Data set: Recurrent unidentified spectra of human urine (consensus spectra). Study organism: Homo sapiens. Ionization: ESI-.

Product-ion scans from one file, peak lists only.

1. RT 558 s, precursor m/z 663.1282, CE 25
399.017=999
96.959=316
381.007=168
400.020=101
263.103=93
663.128=70
417.027=52
145.061=48

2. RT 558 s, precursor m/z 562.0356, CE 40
187.007=999
374.020=362
215.998=110
107.050=91
242.014=78
258.009=71
270.009=64
295.955=42
79.957=40

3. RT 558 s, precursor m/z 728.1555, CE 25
161.985=999
464.043=78
82.028=71
565.160=50

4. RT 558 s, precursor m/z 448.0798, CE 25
161.986=999
82.029=67
263.103=42

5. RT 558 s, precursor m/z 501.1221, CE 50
88.987=999
60.992=209
161.904=119
145.060=75
82.028=75
160.025=72
100.003=72
96.959=58
161.985=52
189.935=47

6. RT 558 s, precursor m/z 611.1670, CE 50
145.060=999
208.987=477
127.050=453
183.992=436
294.040=229
301.049=207
319.061=201
226.997=181
295.024=169
211.986=162
320.019=152
411.098=128
128.034=122
180.955=115

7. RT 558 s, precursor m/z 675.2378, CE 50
145.060=999
100.002=664
118.049=472
127.049=229
417.974=185
74.023=182
144.029=152
402.950=77
72.007=66
320.999=62
128.033=50
182.026=43
251.977=42

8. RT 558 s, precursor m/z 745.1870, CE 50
204.008=999
182.026=650
100.002=111
181.019=93
118.049=75
205.012=45

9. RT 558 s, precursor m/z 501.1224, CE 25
88.987=999
233.925=205
161.986=103
301.066=93
144.029=80
118.050=78
60.992=58
324.088=41

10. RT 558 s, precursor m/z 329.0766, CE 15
283.070=999
261.088=990
187.007=110
236.971=60
282.976=45
250.072=42
194.996=42
116.035=41
113.024=41

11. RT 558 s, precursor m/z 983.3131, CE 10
452.104=999
690.237=619
983.313=418
404.143=305
263.103=277
411.126=270
697.219=262
691.237=100
453.108=73
719.202=65
549.197=54

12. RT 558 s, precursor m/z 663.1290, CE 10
663.130=999
263.103=26
351.991=23
376.083=20
377.056=18
375.080=18
399.018=16
370.068=13
250.069=7

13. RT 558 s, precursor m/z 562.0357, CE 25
374.020=999
187.007=827
562.034=229
453.976=92
358.055=47

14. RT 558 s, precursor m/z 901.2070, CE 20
615.113=999
461.063=528
637.095=226
616.116=165
263.102=111
477.081=98
901.208=63
439.081=57
462.066=54
415.081=47
373.070=47
351.002=40

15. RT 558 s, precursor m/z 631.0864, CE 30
208.953=999
234.969=741
366.974=306
250.964=271
365.967=257
262.964=233
278.959=209
249.956=158
304.974=130
145.061=115
367.011=96
277.951=90
263.103=90
290.959=80

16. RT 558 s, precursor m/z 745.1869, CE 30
333.051=999
182.026=353
204.008=324
118.049=218
144.028=165
100.002=96
334.055=90

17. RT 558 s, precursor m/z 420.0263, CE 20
374.020=999
420.026=263
187.007=180

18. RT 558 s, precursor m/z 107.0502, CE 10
107.050=999
106.042=6

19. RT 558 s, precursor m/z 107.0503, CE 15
107.050=999

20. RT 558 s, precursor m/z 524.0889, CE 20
187.007=999

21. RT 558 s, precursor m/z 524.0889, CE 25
187.007=999

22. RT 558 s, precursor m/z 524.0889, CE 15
187.007=999

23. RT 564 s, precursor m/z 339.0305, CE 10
339.030=999
270.991=25
187.007=20
113.024=10
175.024=6
163.040=5

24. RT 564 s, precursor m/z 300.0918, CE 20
300.091=999
220.134=32

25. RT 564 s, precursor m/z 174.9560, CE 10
174.956=999
146.961=904

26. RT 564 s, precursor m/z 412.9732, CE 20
227.997=999
229.000=73
161.986=63
412.973=41

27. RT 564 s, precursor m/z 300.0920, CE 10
300.091=999
300.192=6
300.040=6

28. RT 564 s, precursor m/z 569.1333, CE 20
187.007=999
569.129=45

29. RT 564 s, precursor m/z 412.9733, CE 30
227.997=999
161.986=83
229.000=72
148.039=53

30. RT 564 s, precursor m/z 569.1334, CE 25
187.007=999
359.135=41

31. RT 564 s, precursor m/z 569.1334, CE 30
187.007=999

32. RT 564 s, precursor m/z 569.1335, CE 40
187.007=999
107.050=102
79.957=42

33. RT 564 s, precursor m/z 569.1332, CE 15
187.007=999
569.130=342

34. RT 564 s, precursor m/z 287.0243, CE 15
287.023=999
207.066=103
269.115=30
210.077=21

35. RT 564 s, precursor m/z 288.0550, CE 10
288.055=999
160.842=11

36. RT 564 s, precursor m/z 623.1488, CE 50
182.027=999
183.030=62

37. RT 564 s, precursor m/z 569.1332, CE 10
569.130=999
187.007=500

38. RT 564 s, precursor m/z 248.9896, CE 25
79.957=999
147.032=938
185.999=823
146.024=734
93.034=516
148.040=100
169.014=82
180.912=81
203.975=75
205.991=65
154.123=64
99.925=62
187.003=52
219.993=49

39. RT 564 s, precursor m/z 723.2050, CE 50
182.027=999
183.030=51

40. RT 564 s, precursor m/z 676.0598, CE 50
417.974=999
320.999=440
402.950=387
251.977=362
268.926=354
182.026=194
418.978=159
374.955=142
252.895=132
237.962=113
293.988=75
401.942=56
359.932=55
253.903=45

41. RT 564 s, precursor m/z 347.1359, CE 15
347.135=999
257.103=243
187.007=118
113.024=60
175.025=36
171.103=21
193.035=19
247.046=12
327.046=10

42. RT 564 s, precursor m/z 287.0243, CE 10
287.023=999
269.115=39
207.066=13
210.077=7

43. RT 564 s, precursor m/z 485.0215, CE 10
485.019=999
187.007=421
275.023=104
297.005=48

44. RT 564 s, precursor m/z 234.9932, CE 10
234.993=999
209.013=105
145.931=16
166.924=15
206.997=11
191.071=5

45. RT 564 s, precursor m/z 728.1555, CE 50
82.028=999
161.985=649
145.060=52
77.964=51
208.986=41

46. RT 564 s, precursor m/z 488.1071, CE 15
187.007=999
300.091=648

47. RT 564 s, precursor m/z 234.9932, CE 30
209.013=999
181.018=325
206.998=277
107.050=77
234.993=65
133.029=51
216.923=40

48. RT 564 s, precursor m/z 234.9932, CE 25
209.013=999
206.997=217
234.993=169
181.018=86

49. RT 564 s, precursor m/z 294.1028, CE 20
294.102=999
164.927=19
124.007=10
282.030=6

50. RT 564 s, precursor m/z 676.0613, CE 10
676.060=999
547.017=189
411.126=61
512.010=54
311.070=53
548.022=39
513.014=34
364.989=20
182.027=19
417.974=17
263.103=15
412.004=14
514.010=12
366.082=12

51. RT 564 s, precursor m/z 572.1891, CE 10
263.103=999
308.077=885
227.997=180
309.054=117
309.080=103
264.107=88
180.012=81
265.065=56
246.991=43

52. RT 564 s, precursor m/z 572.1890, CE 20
263.103=999
227.996=923
308.077=839
180.011=171
145.061=159
285.955=140
246.991=99
264.106=94
228.999=91
309.079=82
113.023=78
307.093=46

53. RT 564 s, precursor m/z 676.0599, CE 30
417.974=999
320.999=299
418.980=277
364.989=66
182.027=40

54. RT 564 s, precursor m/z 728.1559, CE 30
161.985=999
82.028=151

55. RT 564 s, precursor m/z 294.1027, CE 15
294.102=999
164.927=17

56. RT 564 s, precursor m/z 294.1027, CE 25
294.102=999
124.007=41
164.927=13
282.030=7
106.981=5

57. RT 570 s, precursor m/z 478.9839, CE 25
227.996=999
229.000=63

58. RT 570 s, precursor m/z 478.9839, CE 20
227.996=999
478.983=162
229.000=62

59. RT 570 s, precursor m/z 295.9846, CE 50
148.040=999
79.957=178
124.007=74
149.043=68
227.997=54
80.964=47

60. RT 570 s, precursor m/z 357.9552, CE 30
227.997=999
148.040=154
277.998=94
229.000=76
113.024=40

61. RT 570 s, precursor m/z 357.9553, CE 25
227.997=999
277.998=106
229.000=75
340.094=41

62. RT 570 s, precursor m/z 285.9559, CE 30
227.997=999
148.040=260
229.000=71
79.957=63

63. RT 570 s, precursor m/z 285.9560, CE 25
227.997=999
229.000=71
148.040=69

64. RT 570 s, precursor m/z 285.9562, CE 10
227.997=999
285.956=375
229.001=68

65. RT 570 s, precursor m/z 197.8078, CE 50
162.839=999
160.842=360

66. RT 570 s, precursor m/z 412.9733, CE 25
227.997=999
161.986=73
229.000=72

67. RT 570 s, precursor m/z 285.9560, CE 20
227.997=999
229.000=68

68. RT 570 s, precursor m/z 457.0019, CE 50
148.039=999
227.996=866
79.956=207
80.964=67
146.024=61
96.959=50
149.043=49
145.061=45

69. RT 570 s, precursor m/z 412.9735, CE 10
412.973=999
227.997=552
229.000=36
161.986=24

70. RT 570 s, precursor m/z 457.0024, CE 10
227.997=999
229.000=62
307.954=47

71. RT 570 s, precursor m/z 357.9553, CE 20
227.997=999
277.998=109
229.000=76
340.094=74
113.024=41

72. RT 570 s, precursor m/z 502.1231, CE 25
187.007=999
314.107=122

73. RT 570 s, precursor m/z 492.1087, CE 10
227.997=999
229.000=65

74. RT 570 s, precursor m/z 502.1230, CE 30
187.007=999
314.107=133

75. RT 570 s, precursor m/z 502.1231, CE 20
187.007=999
314.107=107

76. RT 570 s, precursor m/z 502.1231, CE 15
187.007=999
314.107=90

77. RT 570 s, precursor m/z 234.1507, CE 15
234.150=999
93.035=9

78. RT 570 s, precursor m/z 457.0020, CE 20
227.996=999
229.000=62

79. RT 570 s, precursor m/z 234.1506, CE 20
234.150=999
93.034=41
97.066=11

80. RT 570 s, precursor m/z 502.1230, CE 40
187.007=999
314.107=155
107.050=115
79.957=47

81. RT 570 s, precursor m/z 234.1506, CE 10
234.150=999

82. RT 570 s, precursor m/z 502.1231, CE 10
187.007=999
502.122=104
314.107=64

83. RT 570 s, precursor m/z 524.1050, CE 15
187.007=999
524.103=966
314.107=510
348.024=148
347.021=62

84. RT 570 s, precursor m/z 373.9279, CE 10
227.997=999
229.000=68

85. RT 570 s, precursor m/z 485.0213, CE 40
187.007=999
275.023=377
195.066=319
107.050=138
79.957=110
297.005=76
113.024=52

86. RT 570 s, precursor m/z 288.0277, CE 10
288.027=999
270.118=17
208.070=14
187.007=12
269.114=5

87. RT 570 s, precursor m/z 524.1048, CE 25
187.007=999
314.107=875
524.102=52

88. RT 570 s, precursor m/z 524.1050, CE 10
524.103=999
187.007=167
348.024=97
314.107=62
347.021=34
386.025=21
385.021=9
188.010=8

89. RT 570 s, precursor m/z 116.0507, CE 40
116.050=999
74.024=23

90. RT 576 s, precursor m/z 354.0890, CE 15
179.057=999
354.089=130

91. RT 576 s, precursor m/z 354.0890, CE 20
179.057=999
113.024=47
